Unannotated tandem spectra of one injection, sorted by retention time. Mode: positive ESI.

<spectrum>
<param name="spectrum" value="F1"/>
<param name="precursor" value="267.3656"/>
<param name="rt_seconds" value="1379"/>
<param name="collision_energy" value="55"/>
<mz_values>51.6321 59.2400 124.3608 136.7307 183.2219 248.7812</mz_values>
<intensity_values>81 70 100 75 82 81</intensity_values>
</spectrum>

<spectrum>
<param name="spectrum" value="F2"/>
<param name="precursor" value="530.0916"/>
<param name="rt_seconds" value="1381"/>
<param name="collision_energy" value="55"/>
<mz_values>55.2520 57.5656 69.2379 88.6593 167.9136 202.9673 313.3959</mz_values>
<intensity_values>67 72 80 70 84 100 88</intensity_values>
</spectrum>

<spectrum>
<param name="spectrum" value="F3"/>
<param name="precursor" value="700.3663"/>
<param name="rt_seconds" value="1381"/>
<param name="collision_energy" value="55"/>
<mz_values>110.1379 111.9512 210.2652 273.2242</mz_values>
<intensity_values>95 92 92 100</intensity_values>
</spectrum>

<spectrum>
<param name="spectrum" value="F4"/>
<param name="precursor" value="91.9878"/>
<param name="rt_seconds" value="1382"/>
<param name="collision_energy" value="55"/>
<mz_values>56.7789 79.6018 80.7076</mz_values>
<intensity_values>90 100 88</intensity_values>
</spectrum>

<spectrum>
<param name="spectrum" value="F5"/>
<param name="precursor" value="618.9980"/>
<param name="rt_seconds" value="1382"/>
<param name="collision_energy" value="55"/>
<mz_values>97.0161 145.8940 175.8311 222.2623</mz_values>
<intensity_values>77 100 87 98</intensity_values>
</spectrum>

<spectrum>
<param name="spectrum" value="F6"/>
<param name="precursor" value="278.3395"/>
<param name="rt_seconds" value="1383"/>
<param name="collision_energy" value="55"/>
<mz_values>51.3685 54.2478 56.2404 78.2856 84.5003 96.6814 112.3984 221.0750</mz_values>
<intensity_values>78 95 90 91 100 88 96 98</intensity_values>
</spectrum>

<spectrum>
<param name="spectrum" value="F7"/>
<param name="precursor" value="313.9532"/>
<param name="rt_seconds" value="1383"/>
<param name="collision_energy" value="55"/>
<mz_values>53.1305 54.5008 59.8708 68.7073 69.7870 69.7935 73.8139 75.5864 80.2675 84.7430 88.7162 102.9628 161.9670 274.4507 289.8607</mz_values>
<intensity_values>71 74 75 86 77 69 94 80 74 81 74 84 86 93 100</intensity_values>
</spectrum>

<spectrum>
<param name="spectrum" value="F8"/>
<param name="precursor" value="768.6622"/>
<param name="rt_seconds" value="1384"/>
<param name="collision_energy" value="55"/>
<mz_values>56.0844 110.1027 133.0679 242.2261 324.3870 548.6873 742.1081</mz_values>
<intensity_values>72 85 88 93 98 93 100</intensity_values>
</spectrum>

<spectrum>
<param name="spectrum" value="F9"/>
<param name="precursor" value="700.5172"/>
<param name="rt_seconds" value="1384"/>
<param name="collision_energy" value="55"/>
<mz_values>54.3457 54.5766 58.1854 68.1357 76.9102 106.4404 232.4726 265.1247 320.2575</mz_values>
<intensity_values>70 68 65 82 70 72 86 100 90</intensity_values>
</spectrum>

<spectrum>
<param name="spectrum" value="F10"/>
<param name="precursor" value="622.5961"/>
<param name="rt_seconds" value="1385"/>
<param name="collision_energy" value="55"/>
<mz_values>51.2983 66.0288 71.9362 74.3605 86.6405 101.7387 153.2445 426.2587</mz_values>
<intensity_values>67 71 73 83 72 70 85 100</intensity_values>
</spectrum>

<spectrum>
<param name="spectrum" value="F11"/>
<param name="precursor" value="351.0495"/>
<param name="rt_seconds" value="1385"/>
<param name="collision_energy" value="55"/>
<mz_values>85.8721 116.0019 156.1853 161.1024 271.2436 274.1494</mz_values>
<intensity_values>83 93 94 99 86 100</intensity_values>
</spectrum>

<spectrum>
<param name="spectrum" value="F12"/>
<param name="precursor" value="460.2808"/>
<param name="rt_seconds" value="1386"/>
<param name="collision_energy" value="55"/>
<mz_values>61.0779 61.0874 91.0197 160.9146 421.7249</mz_values>
<intensity_values>86 85 83 93 100</intensity_values>
</spectrum>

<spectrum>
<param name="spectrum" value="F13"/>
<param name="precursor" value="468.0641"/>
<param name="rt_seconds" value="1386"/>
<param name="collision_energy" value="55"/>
<mz_values>61.9195 67.6224 82.3793 99.7554 161.3703 258.2825 280.8870 380.5270</mz_values>
<intensity_values>76 75 83 90 88 85 94 100</intensity_values>
</spectrum>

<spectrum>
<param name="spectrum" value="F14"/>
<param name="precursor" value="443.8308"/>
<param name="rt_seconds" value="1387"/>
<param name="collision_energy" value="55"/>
<mz_values>66.0618 107.9819 323.1374 343.4037 372.2195 435.9745</mz_values>
<intensity_values>64 75 100 78 80 92</intensity_values>
</spectrum>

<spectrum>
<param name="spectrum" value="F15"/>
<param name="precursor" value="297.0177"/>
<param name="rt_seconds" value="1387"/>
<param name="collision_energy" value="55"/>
<mz_values>59.4505 81.0883 103.0815 137.8182</mz_values>
<intensity_values>72 90 100 92</intensity_values>
</spectrum>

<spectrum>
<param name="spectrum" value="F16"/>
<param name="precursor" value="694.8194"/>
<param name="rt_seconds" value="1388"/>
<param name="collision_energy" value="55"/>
<mz_values>236.7948 373.0613 391.9025 492.0233 547.4584</mz_values>
<intensity_values>83 95 83 99 100</intensity_values>
</spectrum>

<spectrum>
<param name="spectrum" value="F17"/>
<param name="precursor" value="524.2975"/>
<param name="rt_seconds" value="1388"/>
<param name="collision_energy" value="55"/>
<mz_values>51.9171 84.8903 94.0962 299.3429 324.2970</mz_values>
<intensity_values>65 89 100 85 98</intensity_values>
</spectrum>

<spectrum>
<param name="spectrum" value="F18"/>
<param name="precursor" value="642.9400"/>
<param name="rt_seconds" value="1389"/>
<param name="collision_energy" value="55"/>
<mz_values>57.1687 68.1449 79.7120 215.2981 447.3384 527.5667</mz_values>
<intensity_values>90 86 77 93 92 100</intensity_values>
</spectrum>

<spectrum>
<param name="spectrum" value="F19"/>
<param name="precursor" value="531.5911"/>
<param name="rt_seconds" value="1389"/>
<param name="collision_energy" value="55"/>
<mz_values>53.6964 71.7656 109.6506 119.0899 286.9491 354.8555</mz_values>
<intensity_values>83 80 92 100 92 98</intensity_values>
</spectrum>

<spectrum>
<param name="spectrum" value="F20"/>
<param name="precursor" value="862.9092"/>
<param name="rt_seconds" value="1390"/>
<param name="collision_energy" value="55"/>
<mz_values>77.1996 173.7580 198.3884 619.3964 644.8801 808.6185</mz_values>
<intensity_values>66 77 76 76 100 83</intensity_values>
</spectrum>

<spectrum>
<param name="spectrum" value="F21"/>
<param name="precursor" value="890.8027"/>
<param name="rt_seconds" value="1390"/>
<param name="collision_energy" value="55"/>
<mz_values>66.3373 70.2894 73.2240 75.9577 105.4865 128.7253 238.3510 304.3121 460.5675</mz_values>
<intensity_values>94 78 72 79 83 88 95 100 93</intensity_values>
</spectrum>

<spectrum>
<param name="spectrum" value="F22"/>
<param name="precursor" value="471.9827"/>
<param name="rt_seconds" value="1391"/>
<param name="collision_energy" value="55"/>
<mz_values>58.4914 64.1320 72.1936 74.7681 77.9941 84.6513 128.0658</mz_values>
<intensity_values>72 75 75 71 100 77 88</intensity_values>
</spectrum>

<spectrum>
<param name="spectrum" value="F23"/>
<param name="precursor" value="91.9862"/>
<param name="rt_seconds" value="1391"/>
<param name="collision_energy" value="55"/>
<mz_values>55.2097 89.0787</mz_values>
<intensity_values>100 99</intensity_values>
</spectrum>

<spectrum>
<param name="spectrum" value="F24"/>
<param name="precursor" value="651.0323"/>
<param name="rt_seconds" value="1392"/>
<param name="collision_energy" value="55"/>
<mz_values>85.8739 153.9196 276.0775 303.6941 345.1605 393.4653</mz_values>
<intensity_values>100 98 98 97 81 88</intensity_values>
</spectrum>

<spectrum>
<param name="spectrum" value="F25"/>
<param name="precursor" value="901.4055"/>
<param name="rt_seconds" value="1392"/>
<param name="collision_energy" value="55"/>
<mz_values>86.0536 104.0067 197.2516 643.3334 647.8596</mz_values>
<intensity_values>83 92 99 100 92</intensity_values>
</spectrum>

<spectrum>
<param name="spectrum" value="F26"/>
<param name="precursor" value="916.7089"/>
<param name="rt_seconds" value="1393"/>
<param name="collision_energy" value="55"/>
<mz_values>108.1256 134.8593 253.3007 398.1425 640.4760</mz_values>
<intensity_values>71 92 88 84 100</intensity_values>
</spectrum>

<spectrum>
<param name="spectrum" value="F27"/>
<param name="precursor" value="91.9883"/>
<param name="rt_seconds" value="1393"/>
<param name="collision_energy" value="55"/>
<mz_values>55.6908 78.3971 79.3883 80.1784</mz_values>
<intensity_values>88 89 93 100</intensity_values>
</spectrum>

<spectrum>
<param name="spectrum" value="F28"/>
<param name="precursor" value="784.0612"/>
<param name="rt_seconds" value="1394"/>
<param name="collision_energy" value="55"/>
<mz_values>59.9387 97.9473 167.0381 180.9093 365.1467 433.6793 713.8298</mz_values>
<intensity_values>71 85 78 77 100 94 97</intensity_values>
</spectrum>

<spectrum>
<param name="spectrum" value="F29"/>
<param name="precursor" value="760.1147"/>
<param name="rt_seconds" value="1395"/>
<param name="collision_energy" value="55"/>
<mz_values>57.2185 59.1373 60.1316 63.6226 65.0787 78.1089 90.1261 103.7329 140.2561 163.5113</mz_values>
<intensity_values>82 73 89 78 79 79 74 78 100 84</intensity_values>
</spectrum>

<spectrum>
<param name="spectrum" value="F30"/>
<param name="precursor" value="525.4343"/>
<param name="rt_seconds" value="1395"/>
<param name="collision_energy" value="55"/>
<mz_values>52.9335 53.7663 57.6129 62.4896 104.8377 122.4801 134.5311 235.1779 342.0614</mz_values>
<intensity_values>68 65 70 67 96 74 79 82 100</intensity_values>
</spectrum>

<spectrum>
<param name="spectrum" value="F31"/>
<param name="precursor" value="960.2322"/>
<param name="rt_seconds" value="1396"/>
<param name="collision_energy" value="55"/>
<mz_values>82.0942 116.9733 352.0949 897.2876</mz_values>
<intensity_values>81 79 100 100</intensity_values>
</spectrum>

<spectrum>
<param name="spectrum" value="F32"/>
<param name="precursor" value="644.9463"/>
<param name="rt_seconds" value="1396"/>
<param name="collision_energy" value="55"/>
<mz_values>130.0064 213.0989 221.7624 230.0497 338.3441 613.6846</mz_values>
<intensity_values>80 93 92 80 85 100</intensity_values>
</spectrum>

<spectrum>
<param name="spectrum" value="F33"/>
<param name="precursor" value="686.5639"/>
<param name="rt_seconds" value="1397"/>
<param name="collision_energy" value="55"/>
<mz_values>83.0947 109.1347 185.0635 356.0234</mz_values>
<intensity_values>74 85 100 79</intensity_values>
</spectrum>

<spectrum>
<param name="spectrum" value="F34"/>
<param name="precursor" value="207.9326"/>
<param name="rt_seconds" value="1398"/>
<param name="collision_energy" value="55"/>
<mz_values>91.9849 94.1266 155.0909 162.1160</mz_values>
<intensity_values>100 79 80 85</intensity_values>
</spectrum>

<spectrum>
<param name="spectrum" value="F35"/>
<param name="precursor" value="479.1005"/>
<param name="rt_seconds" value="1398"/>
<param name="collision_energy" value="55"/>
<mz_values>50.2977 68.0368 84.3007 121.5254 153.5546 238.4683 292.0268 300.8695</mz_values>
<intensity_values>68 78 85 83 85 89 97 100</intensity_values>
</spectrum>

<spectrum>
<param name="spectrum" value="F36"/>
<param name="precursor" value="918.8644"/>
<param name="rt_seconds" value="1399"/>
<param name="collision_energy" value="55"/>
<mz_values>74.1072 204.8738 274.1842 390.4123 433.0504 894.3215</mz_values>
<intensity_values>69 100 95 84 94 84</intensity_values>
</spectrum>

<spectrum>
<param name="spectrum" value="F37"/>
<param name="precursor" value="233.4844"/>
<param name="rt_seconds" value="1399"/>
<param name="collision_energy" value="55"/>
<mz_values>52.2178 57.7267 62.0839 63.1022 83.9719 93.7419 96.6871 107.9201 143.4577 174.4207 210.6850</mz_values>
<intensity_values>63 67 51 100 60 61 68 71 69 83 74</intensity_values>
</spectrum>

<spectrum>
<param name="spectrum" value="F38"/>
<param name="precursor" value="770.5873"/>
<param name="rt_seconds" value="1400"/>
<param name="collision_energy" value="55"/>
<mz_values>53.9577 106.0189 252.7187 557.7454</mz_values>
<intensity_values>74 91 100 92</intensity_values>
</spectrum>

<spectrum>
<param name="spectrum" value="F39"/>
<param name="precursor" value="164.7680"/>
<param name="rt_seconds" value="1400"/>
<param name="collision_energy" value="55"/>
<mz_values>50.0445 56.4089 59.6876 74.8804 98.9329 100.3800 123.5228</mz_values>
<intensity_values>67 66 72 73 89 100 95</intensity_values>
</spectrum>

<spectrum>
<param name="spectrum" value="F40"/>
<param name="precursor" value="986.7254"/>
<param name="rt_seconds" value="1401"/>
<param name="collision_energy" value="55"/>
<mz_values>167.0438 418.2374 557.5077 606.0206 953.1141</mz_values>
<intensity_values>69 93 85 97 100</intensity_values>
</spectrum>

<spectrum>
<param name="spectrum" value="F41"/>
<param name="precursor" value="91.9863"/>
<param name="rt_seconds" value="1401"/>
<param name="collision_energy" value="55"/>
<mz_values>58.2190 85.6876</mz_values>
<intensity_values>97 100</intensity_values>
</spectrum>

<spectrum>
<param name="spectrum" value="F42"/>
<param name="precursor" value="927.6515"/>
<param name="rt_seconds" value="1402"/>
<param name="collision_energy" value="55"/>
<mz_values>65.0167 68.9664 83.9808 127.8316 128.1084 151.1084 389.8766 579.6089</mz_values>
<intensity_values>78 77 88 80 91 100 96 98</intensity_values>
</spectrum>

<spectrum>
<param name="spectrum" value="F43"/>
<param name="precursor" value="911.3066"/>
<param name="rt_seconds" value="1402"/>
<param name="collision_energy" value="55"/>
<mz_values>246.7358 278.0970 383.1792 495.2946 586.1681</mz_values>
<intensity_values>60 79 81 100 83</intensity_values>
</spectrum>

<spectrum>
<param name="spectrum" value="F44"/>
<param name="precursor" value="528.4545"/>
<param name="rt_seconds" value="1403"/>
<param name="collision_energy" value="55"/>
<mz_values>60.3408 65.1728 68.1902 73.1711 79.3449 116.3618 144.9373 243.4352 273.8429 314.9321</mz_values>
<intensity_values>66 100 68 71 95 80 97 71 81 81</intensity_values>
</spectrum>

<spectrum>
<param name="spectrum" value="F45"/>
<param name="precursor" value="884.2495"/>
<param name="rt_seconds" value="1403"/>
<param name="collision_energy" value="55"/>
<mz_values>72.9828 133.1514 251.0487 540.2869</mz_values>
<intensity_values>100 92 83 88</intensity_values>
</spectrum>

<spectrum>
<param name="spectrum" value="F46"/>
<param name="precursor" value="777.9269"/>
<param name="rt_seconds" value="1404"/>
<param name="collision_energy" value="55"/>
<mz_values>60.3234 61.9853 68.5336 78.8212 81.4636 112.2647 284.7216 324.8040</mz_values>
<intensity_values>70 66 77 77 69 92 78 100</intensity_values>
</spectrum>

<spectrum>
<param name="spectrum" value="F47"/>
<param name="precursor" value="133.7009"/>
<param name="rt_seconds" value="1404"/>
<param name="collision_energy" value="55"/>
<mz_values>50.3932 65.5956 71.4181 74.2446 76.3433 79.5161 84.8281 112.2394 116.3377</mz_values>
<intensity_values>70 67 74 78 78 100 92 71 82</intensity_values>
</spectrum>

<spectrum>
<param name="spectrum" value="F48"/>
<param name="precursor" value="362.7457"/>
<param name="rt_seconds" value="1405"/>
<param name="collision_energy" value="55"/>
<mz_values>54.5319 71.7253 103.6486 114.9618 145.0410 170.5970 224.1804 329.6280 334.4247</mz_values>
<intensity_values>74 78 76 96 84 84 87 100 88</intensity_values>
</spectrum>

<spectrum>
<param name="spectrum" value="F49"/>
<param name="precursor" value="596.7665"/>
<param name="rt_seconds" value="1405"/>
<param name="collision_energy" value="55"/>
<mz_values>59.9106 71.0501 77.0095 161.1351 404.3477</mz_values>
<intensity_values>78 91 100 91 84</intensity_values>
</spectrum>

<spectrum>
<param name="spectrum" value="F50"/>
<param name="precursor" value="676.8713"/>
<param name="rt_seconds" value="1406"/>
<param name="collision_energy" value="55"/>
<mz_values>50.6716 53.4481 59.9365 64.5448 74.6860 80.3612 81.8372 90.4642 93.2241 96.1939 372.4777</mz_values>
<intensity_values>83 77 77 92 89 81 93 97 100 86 88</intensity_values>
</spectrum>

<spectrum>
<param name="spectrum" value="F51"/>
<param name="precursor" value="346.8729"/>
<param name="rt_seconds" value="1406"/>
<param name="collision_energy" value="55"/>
<mz_values>53.5983 62.1094 62.2431 93.5370 105.1227</mz_values>
<intensity_values>72 89 88 100 92</intensity_values>
</spectrum>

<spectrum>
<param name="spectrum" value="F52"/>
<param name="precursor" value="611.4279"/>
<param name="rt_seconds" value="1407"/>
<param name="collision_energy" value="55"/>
<mz_values>54.0722 62.5229 84.2951 104.9410 147.2847 149.2057 166.1664 277.4272 332.6263</mz_values>
<intensity_values>76 74 81 88 85 79 84 91 100</intensity_values>
</spectrum>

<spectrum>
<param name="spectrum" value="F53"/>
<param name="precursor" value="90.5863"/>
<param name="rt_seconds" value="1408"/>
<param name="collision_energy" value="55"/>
<mz_values>57.6514 61.7018 76.0161 77.8547</mz_values>
<intensity_values>82 100 100 91</intensity_values>
</spectrum>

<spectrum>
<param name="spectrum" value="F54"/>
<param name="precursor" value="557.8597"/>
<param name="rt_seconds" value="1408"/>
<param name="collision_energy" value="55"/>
<mz_values>164.9258 276.2535 352.2930 421.1994 492.2528</mz_values>
<intensity_values>96 94 100 88 94</intensity_values>
</spectrum>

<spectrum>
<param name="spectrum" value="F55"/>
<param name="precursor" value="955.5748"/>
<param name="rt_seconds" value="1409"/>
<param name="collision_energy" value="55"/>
<mz_values>99.0871 243.9952 448.7403 821.6940 927.7028</mz_values>
<intensity_values>82 85 89 89 100</intensity_values>
</spectrum>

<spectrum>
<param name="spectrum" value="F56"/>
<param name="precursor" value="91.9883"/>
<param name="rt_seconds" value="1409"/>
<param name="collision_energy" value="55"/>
<mz_values>73.2871 80.7594 82.4744</mz_values>
<intensity_values>100 99 94</intensity_values>
</spectrum>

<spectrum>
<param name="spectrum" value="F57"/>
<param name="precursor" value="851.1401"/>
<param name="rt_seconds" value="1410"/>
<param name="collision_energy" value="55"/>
<mz_values>66.2915 70.9017 91.5231 131.5449 254.0054 606.2662</mz_values>
<intensity_values>76 72 88 79 79 100</intensity_values>
</spectrum>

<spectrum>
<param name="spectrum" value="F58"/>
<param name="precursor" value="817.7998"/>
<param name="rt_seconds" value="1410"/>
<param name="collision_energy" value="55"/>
<mz_values>69.1956 152.8053 314.4940 382.9070 445.1895</mz_values>
<intensity_values>80 90 100 90 94</intensity_values>
</spectrum>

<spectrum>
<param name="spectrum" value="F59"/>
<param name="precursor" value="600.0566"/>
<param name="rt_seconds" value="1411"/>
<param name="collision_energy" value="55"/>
<mz_values>110.0344 116.9962 121.9951 176.8963 201.2034 467.7254 513.6535</mz_values>
<intensity_values>100 88 87 93 84 88 100</intensity_values>
</spectrum>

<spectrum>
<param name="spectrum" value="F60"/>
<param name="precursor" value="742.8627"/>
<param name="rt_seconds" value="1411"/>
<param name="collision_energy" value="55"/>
<mz_values>54.6124 57.7612 98.6320 127.5610 269.8706 346.5284</mz_values>
<intensity_values>85 74 93 100 99 94</intensity_values>
</spectrum>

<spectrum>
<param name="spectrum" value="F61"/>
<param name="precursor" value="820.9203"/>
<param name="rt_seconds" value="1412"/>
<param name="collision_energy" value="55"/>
<mz_values>64.9713 65.7952 85.3112 116.1568 119.5449 410.1706</mz_values>
<intensity_values>84 83 83 89 92 100</intensity_values>
</spectrum>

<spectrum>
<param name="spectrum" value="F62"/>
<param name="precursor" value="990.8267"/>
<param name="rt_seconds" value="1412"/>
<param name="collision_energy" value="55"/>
<mz_values>202.0504 512.4973 554.0763 566.4396 714.0339</mz_values>
<intensity_values>82 88 86 100 100</intensity_values>
</spectrum>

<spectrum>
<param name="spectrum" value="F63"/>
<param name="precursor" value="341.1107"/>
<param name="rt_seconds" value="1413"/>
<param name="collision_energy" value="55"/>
<mz_values>52.8109 58.3771 58.6507 72.1512 81.3923 84.5404 86.2820 87.7561 109.7617 158.2190 166.0834 185.4651 207.1339 301.6896</mz_values>
<intensity_values>65 71 75 65 100 78 69 71 68 75 78 79 73 67</intensity_values>
</spectrum>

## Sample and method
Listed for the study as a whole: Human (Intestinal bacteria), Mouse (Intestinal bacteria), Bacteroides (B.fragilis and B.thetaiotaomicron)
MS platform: Thermo Q-Exactive HF
Time: 24 h
Method: Fmoc-derivatization-LC-HRMS
Treatment: 13C-labelled inulin tracer
Material: culture medium supernatant
Title: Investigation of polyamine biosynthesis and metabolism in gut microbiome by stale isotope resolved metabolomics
